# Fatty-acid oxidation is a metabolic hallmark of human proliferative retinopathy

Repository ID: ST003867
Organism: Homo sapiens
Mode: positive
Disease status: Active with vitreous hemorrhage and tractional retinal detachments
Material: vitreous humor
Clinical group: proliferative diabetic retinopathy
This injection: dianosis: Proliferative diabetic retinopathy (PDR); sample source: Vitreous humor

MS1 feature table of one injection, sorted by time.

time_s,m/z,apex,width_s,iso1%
21,74.060,5.9e5,18,-
22,144.138,1.0e6,2,-
22,116.107,5.7e5,3,-
22,462.146,1.1e5,13,27
23,118.065,9.3e5,69,-
23,146.980,1.5e5,5,-
23,90.977,1.1e5,3,-
23,157.083,3.2e5,3,-
23,144.982,3.0e5,32,-
23,250.178,2.1e5,3,-
24,130.086,1.7e5,43,-
25,125.986,1.7e5,11,-
25,182.985,1.5e5,16,-
25,135.101,1.2e6,23,-
25,107.967,1.2e5,12,-
26,217.107,1.5e6,43,-
26,100.076,1.1e6,29,5
26,234.133,1.1e5,62,-
26,115.095,1.0e5,72,-
26,142.123,1.4e5,67,-
28,173.081,1.7e5,53,-
29,114.091,1.5e6,3,-
29,167.013,1.4e5,11,-
35,85.076,1.7e5,2,-
36,83.060,1.3e6,15,-
36,123.079,2.4e5,2,-
39,140.107,1.2e6,19,-
42,140.107,1.2e6,3,-
44,83.060,1.3e6,8,-
44,140.107,1.2e6,2,9
44,123.079,2.5e5,3,-
44,85.076,2.0e5,2,-
45,123.092,6.6e5,25,-
51,123.092,6.8e5,5,-
51,85.076,1.5e5,2,-
53,140.107,1.2e6,10,-
54,85.076,1.8e5,2,-
54,100.076,6.8e5,39,-
56,223.988,9.1e5,59,-
57,124.087,1.6e6,9,-
57,123.092,7.1e5,39,-
58,85.076,3.5e5,2,-
58,140.107,1.2e6,5,-
58,123.079,3.8e5,4,-
58,110.071,1.3e5,3,-
59,250.959,1.4e5,5,-
61,85.076,1.9e5,2,-
62,140.107,1.3e6,5,-
62,232.985,1.1e5,7,-
64,85.076,3.1e5,2,-
64,123.079,2.7e5,3,-
64,110.071,1.0e5,5,-
64,190.017,1.6e5,7,-
65,110.060,1.8e5,7,-
66,140.107,1.2e6,4,-
66,83.060,1.4e6,8,4
66,85.076,4.1e5,2,-
66,82.052,3.7e5,5,-
66,123.079,3.1e5,2,-
67,250.988,1.7e5,14,-
67,369.351,1.0e5,5,24
68,265.003,1.5e5,14,-
69,140.107,1.2e6,3,-
69,85.076,3.7e5,4,-
69,114.091,1.2e6,15,-
69,217.107,1.1e6,25,-
69,158.154,5.6e5,69,-
69,421.081,2.6e5,5,19
71,83.060,1.5e6,14,-
71,82.052,3.2e5,2,-
71,123.079,3.0e5,2,-
72,378.358,1.1e5,6,21
73,228.196,1.1e6,61,-
73,140.107,1.3e6,6,-
73,338.341,1.5e5,54,-
75,268.970,2.2e5,7,7
76,218.987,1.3e5,6,-
76,85.076,4.0e5,3,-
78,123.079,5.4e5,4,7
78,82.052,5.3e5,4,-
79,230.140,1.0e5,87,-
81,385.178,1.4e5,5,19
84,371.163,1.8e5,6,23
84,466.410,1.5e5,4,24
85,452.394,1.1e5,6,27
85,357.147,1.5e5,7,18
86,110.060,1.7e5,7,-
86,173.081,1.1e5,8,-
87,83.060,1.4e6,8,-
87,140.107,1.3e6,8,-
87,82.052,9.2e5,5,-
87,123.079,8.9e5,2,-
87,85.076,5.3e5,2,-
87,81.045,2.5e5,2,-
87,110.071,1.7e5,4,-
87,214.095,1.2e5,66,-
87,173.081,1.1e5,7,-
88,416.316,1.3e5,3,27
89,114.091,1.1e6,8,-
89,149.023,5.9e5,39,-
